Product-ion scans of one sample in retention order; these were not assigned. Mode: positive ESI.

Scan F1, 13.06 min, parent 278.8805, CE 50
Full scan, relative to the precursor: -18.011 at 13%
<moz>64.017 72.380 199.203 228.421 248.711</moz>
<I>24 23 25 100 26</I>

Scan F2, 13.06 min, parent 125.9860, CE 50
<moz>52.759</moz>
<I>100</I>

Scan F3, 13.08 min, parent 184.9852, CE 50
<moz>52.351 56.565 64.072 90.745 105.810</moz>
<I>84 95 100 79 86</I>

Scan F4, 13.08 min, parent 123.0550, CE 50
<moz>43.552 60.513 63.038 76.412 77.224 83.556 123.055</moz>
<I>27 26 25 35 26 30 100</I>

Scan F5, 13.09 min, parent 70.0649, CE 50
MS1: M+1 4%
<moz>67.933 70.065</moz>
<I>1 100</I>

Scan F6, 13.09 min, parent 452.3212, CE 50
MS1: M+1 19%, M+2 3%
<moz>89.060 138.918 155.070 416.434</moz>
<I>100 55 70 55</I>

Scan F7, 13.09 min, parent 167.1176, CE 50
<moz>84.959 89.020 121.084 167.119</moz>
<I>35 24 100 31</I>

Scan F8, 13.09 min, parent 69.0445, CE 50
<moz>62.182 69.044</moz>
<I>12 100</I>

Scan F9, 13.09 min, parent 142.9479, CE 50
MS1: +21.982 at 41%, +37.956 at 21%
<moz>51.782 63.615 70.340 81.146 105.626</moz>
<I>89 100 99 99 96</I>

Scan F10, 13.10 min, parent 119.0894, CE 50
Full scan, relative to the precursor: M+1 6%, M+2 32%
<moz>46.665 50.508 53.832 55.821 87.669 119.089</moz>
<I>85 79 89 92 100 94</I>

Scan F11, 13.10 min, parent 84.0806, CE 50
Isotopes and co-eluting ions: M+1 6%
<moz>56.049 84.081</moz>
<I>19 100</I>

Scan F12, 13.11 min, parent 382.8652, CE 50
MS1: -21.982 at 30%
<moz>55.383 69.194 86.407 99.953 110.192 164.930 165.128 228.412 243.707</moz>
<I>25 28 25 24 25 75 31 100 24</I>

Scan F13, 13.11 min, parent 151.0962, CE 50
<moz>61.399 107.172 109.289 129.876</moz>
<I>86 100 86 89</I>

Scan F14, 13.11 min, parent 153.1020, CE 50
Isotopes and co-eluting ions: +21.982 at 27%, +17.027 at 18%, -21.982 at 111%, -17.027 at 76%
<moz>51.904 57.429 59.926 79.661 116.336 132.401 153.102</moz>
<I>56 63 55 50 51 61 100</I>

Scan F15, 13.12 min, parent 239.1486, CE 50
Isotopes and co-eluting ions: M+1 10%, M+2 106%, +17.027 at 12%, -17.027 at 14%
<moz>52.238 82.107 90.784 92.151 106.583 155.542 173.992 228.424</moz>
<I>18 17 17 19 20 17 18 100</I>

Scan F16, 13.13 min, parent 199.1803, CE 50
<moz>62.895 74.097 93.124 97.952</moz>
<I>53 100 48 53</I>

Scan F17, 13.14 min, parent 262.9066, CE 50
<moz>70.065 95.093 115.937 135.112 138.071 164.930</moz>
<I>75 41 38 36 39 100</I>

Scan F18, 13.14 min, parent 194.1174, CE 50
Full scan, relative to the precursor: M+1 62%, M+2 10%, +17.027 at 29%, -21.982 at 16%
<moz>58.065 98.028 135.044 194.118</moz>
<I>26 24 100 30</I>

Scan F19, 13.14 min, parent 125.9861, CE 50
<moz>45.722 53.521 70.819 72.134 72.503</moz>
<I>87 90 89 100 91</I>

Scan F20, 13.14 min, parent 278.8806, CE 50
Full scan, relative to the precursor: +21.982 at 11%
<moz>84.638 91.850 117.279 118.317 228.408 228.431 233.525</moz>
<I>61 73 67 56 100 82 62</I>

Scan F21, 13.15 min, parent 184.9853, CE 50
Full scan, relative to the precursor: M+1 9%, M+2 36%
<moz>72.081 74.492</moz>
<I>95 100</I>

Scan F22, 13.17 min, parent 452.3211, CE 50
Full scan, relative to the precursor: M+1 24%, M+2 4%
<moz>81.985 89.060 117.868 232.777 233.834 362.224</moz>
<I>71 100 79 80 78 88</I>

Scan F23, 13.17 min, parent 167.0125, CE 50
<moz>43.158 44.557 45.846 121.085 139.123</moz>
<I>33 37 35 100 67</I>

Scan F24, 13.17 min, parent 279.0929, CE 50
<moz>52.747 73.906 83.169 107.825 143.778 151.779 181.740 189.081 219.599 228.401 228.426 277.337</moz>
<I>50 55 52 51 51 48 45 49 53 67 100 53</I>

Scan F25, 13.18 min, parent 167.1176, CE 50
<moz>53.673 58.365 64.747 80.583 84.959 99.383 105.677 121.084 139.123</moz>
<I>36 35 34 35 34 34 35 100 67</I>

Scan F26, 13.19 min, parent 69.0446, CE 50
<moz>56.452 69.045</moz>
<I>12 100</I>

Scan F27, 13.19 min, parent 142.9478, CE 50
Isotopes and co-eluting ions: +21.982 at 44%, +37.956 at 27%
<moz>45.337 65.214 88.036</moz>
<I>100 86 75</I>

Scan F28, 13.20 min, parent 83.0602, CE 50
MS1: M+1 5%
<moz>42.034 83.060</moz>
<I>24 100</I>

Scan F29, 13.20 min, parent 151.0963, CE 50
<moz>52.386 56.530 75.193</moz>
<I>89 100 89</I>

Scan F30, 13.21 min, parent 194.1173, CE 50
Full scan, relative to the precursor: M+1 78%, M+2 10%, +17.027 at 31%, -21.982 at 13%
<moz>58.065 107.050 135.044 164.863 194.117</moz>
<I>53 48 100 28 44</I>

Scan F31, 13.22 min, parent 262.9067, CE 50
<moz>57.966 70.065 77.011 164.930 166.832</moz>
<I>48 85 48 100 43</I>

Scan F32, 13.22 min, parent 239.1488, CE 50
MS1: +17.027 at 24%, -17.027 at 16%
<moz>51.417 89.281 92.982 228.421 234.630</moz>
<I>40 46 48 100 43</I>

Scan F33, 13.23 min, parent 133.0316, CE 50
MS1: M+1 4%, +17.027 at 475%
<moz>61.011 67.050 86.097 87.026</moz>
<I>70 18 23 100</I>

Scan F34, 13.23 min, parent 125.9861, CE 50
<moz>65.542 78.483</moz>
<I>100 90</I>

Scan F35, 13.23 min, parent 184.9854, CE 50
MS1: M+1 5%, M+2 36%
<moz>42.310 53.580 81.989 87.633 95.505 173.403</moz>
<I>92 77 77 76 100 83</I>

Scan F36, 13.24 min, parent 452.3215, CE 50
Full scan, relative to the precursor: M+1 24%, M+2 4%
<moz>53.634 56.380 72.388 75.393 79.919 89.060 155.071 228.404 228.434 314.405</moz>
<I>39 28 28 34 30 39 46 100 79 29</I>

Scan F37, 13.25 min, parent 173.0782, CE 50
<moz>43.687 79.372 80.711 81.133 85.644 105.492 170.348</moz>
<I>80 88 85 84 89 100 88</I>

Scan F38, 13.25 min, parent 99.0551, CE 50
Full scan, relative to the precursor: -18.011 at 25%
<moz>47.955 88.034 92.892 99.055</moz>
<I>57 56 49 100</I>

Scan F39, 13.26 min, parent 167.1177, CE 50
<moz>47.714 101.050 121.084 140.980</moz>
<I>29 29 100 28</I>

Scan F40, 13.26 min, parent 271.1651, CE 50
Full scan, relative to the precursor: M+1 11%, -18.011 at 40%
<moz>52.844 68.375 69.035 70.065 79.966 228.425</moz>
<I>22 18 21 29 18 100</I>

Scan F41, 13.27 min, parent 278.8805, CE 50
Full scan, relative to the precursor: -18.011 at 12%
<moz>87.002 119.863 190.968 223.269</moz>
<I>75 74 100 85</I>

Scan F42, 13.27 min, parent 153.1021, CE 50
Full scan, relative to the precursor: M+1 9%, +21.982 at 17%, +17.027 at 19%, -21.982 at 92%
<moz>45.685 55.389 58.023 70.191 78.287 153.102</moz>
<I>88 79 89 83 100 81</I>

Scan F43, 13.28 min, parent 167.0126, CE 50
<moz>75.103 84.960 116.874 121.084 139.123</moz>
<I>41 52 42 100 59</I>

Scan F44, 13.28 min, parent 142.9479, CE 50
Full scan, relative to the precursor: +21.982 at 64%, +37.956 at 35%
<moz>57.442 60.110 80.818 94.555 124.708</moz>
<I>84 100 83 91 82</I>

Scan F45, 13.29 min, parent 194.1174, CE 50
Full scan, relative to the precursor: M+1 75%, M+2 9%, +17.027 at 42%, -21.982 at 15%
<moz>50.189 52.112 73.658 88.145 107.049 134.517 135.044 194.118</moz>
<I>28 29 26 27 51 29 100 83</I>

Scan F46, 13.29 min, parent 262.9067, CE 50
<moz>70.065 70.902 155.124 164.930</moz>
<I>58 44 42 100</I>

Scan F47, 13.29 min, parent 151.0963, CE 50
<moz>47.788 100.744 114.006</moz>
<I>100 92 93</I>

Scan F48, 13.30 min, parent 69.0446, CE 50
<moz>42.814 52.570 69.045</moz>
<I>13 15 100</I>

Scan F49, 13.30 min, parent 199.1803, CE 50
<moz>61.436 68.771 72.810 74.096 138.378 168.442</moz>
<I>53 48 46 100 44 45</I>

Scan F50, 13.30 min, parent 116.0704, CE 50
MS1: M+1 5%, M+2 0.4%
<moz>70.065 116.071</moz>
<I>100 22</I>

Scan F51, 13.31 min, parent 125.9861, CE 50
<moz>74.060 75.042 80.345</moz>
<I>100 86 85</I>

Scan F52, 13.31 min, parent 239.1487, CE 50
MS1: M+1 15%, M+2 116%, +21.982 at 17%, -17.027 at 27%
<moz>53.640 119.089 120.184 132.080 165.627 228.402 228.432</moz>
<I>30 29 32 31 35 64 100</I>

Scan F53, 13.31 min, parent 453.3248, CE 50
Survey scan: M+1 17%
<moz>52.322 78.299 79.361 94.286 114.339 159.959 228.406 228.436 381.163</moz>
<I>35 32 29 33 33 31 100 61 30</I>

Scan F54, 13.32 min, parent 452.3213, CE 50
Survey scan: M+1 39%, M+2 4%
<moz>89.060 107.272 124.635 155.070 228.410 228.440</moz>
<I>25 15 15 24 100 34</I>

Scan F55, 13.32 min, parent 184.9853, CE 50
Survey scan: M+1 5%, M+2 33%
<moz>57.463 62.597 72.081 117.980 148.465 172.380</moz>
<I>96 78 100 91 80 94</I>

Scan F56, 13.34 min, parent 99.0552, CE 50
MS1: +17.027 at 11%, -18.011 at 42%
<moz>55.448 73.662 75.808 81.044 96.224 99.055</moz>
<I>51 48 57 57 60 100</I>

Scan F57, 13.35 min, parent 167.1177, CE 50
<moz>73.061 104.878 121.055 121.084 139.123</moz>
<I>34 33 35 100 56</I>

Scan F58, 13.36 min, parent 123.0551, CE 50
<moz>44.304 74.699 123.056</moz>
<I>23 24 100</I>

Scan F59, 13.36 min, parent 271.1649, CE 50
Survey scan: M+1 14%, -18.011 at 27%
<moz>70.065 97.896 111.922 178.903 220.966</moz>
<I>100 67 74 61 70</I>

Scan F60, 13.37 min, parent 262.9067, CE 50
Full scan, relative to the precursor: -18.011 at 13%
<moz>58.304 66.732 70.065 82.398 149.635 164.930 176.422 228.399 228.430</moz>
<I>23 26 23 25 24 54 27 44 100</I>

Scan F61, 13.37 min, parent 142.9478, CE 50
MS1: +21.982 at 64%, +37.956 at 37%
<moz>41.615 80.312 119.632</moz>
<I>83 100 87</I>

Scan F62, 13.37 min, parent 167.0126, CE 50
<moz>47.089 54.823 60.630 69.964 78.798 95.426 106.308 121.084</moz>
<I>28 28 31 32 28 29 28 100</I>

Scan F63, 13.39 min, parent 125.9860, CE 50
<moz>75.925 84.960</moz>
<I>64 100</I>

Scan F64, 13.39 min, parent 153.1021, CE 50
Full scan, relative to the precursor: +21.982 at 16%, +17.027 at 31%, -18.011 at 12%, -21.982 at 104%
<moz>49.873 52.637 68.863 89.873 99.535 116.954 137.419</moz>
<I>78 79 82 72 100 86 93</I>

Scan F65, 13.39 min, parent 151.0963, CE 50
<moz>92.757 96.333 96.855</moz>
<I>94 89 100</I>

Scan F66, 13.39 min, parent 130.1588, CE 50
<moz>54.964 81.962 84.044 84.081 130.160</moz>
<I>7 9 100 99 13</I>

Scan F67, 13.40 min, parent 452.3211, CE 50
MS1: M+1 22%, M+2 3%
<moz>72.171 84.598 118.240 158.977 228.407 284.765 316.413</moz>
<I>21 20 21 24 100 25 25</I>

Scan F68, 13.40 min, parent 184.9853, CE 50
<moz>102.170 107.410 114.039 138.535 148.493</moz>
<I>88 75 100 88 80</I>

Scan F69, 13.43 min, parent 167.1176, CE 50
<moz>47.793 48.492 48.577 67.476 78.317 121.084 167.117</moz>
<I>24 26 27 25 25 100 28</I>

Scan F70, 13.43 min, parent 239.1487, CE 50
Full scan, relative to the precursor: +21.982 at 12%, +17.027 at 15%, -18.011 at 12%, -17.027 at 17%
<moz>62.190 94.063 94.663 100.534 112.298 112.711 158.866 228.400 228.431</moz>
<I>33 27 31 32 32 35 39 100 87</I>

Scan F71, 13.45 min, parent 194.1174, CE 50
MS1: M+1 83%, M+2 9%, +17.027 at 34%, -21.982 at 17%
<moz>45.998 47.933 106.112 134.948 135.044 140.980 141.157 194.117</moz>
<I>20 20 28 23 100 22 23 35</I>

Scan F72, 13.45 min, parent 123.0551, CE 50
<moz>61.058 82.185 84.860 88.508 123.055</moz>
<I>26 22 23 22 100</I>

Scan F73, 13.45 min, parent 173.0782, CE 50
<moz>40.480 44.086 45.747 50.877 66.769</moz>
<I>100 82 95 98 91</I>

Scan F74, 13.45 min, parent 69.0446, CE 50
<moz>42.395 44.757 69.045</moz>
<I>13 13 100</I>

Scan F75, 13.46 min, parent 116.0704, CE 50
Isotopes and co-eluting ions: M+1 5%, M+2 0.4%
<moz>70.065 116.070</moz>
<I>100 22</I>

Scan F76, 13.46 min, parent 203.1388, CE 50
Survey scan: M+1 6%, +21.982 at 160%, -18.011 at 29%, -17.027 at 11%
<moz>178.013</moz>
<I>100</I>

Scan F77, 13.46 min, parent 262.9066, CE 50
<moz>51.363 62.193 70.065 70.209 122.471 122.849 138.241 164.929 187.559 228.410</moz>
<I>38 36 100 38 35 39 33 65 39 73</I>

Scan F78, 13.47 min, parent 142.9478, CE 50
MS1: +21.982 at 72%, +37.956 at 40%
<moz>45.763 49.266 71.674</moz>
<I>100 72 75</I>

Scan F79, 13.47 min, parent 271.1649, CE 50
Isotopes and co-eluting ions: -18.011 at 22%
<moz>67.260 78.488 104.087 108.563 228.418 228.618</moz>
<I>16 14 14 15 100 14</I>

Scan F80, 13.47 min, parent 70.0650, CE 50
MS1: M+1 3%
<moz>53.579 70.065</moz>
<I>1 100</I>

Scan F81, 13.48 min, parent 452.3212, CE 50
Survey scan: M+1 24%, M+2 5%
<moz>51.956 80.968 89.060 89.940</moz>
<I>75 87 100 66</I>

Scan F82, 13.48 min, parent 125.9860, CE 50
<moz>52.991 61.829 74.706 82.510 84.216 84.960 99.729 108.438</moz>
<I>62 64 65 62 68 100 68 74</I>

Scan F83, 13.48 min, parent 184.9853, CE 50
<moz>47.391 90.996 96.389 108.687 175.620</moz>
<I>82 99 99 100 82</I>

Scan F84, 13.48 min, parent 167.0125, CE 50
<moz>42.726 43.521 51.321 69.610 70.288 121.084 139.122</moz>
<I>42 52 45 46 45 100 72</I>

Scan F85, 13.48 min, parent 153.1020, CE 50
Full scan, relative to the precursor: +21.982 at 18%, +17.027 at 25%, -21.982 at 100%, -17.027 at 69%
<moz>64.644 97.605 119.964 123.788 133.304 153.103</moz>
<I>74 76 100 82 83 90</I>

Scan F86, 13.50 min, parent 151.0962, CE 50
<moz>50.349 50.861 61.252 65.439 70.755 131.783</moz>
<I>87 87 97 96 100 93</I>

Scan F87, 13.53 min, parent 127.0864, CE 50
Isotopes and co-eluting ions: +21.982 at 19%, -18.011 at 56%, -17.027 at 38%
<moz>52.771</moz>
<I>100</I>

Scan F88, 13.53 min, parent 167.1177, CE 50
<moz>45.052 80.899 121.084 139.123</moz>
<I>34 39 100 45</I>

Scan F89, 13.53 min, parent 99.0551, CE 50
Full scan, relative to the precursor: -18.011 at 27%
<moz>43.544 45.241 50.882 53.524 76.548 82.733 99.055</moz>
<I>41 41 46 48 50 54 100</I>

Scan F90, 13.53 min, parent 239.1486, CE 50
<moz>67.914 105.529 123.312 127.544 208.703 228.408 228.431</moz>
<I>77 75 79 89 73 100 84</I>

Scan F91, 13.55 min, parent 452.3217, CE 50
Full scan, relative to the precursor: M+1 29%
<moz>197.971 267.180 272.758 437.874</moz>
<I>85 90 100 92</I>

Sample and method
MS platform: Thermo Orbitrap Exploris 240
Run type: blank
Sample: material: Bacterial cells
Data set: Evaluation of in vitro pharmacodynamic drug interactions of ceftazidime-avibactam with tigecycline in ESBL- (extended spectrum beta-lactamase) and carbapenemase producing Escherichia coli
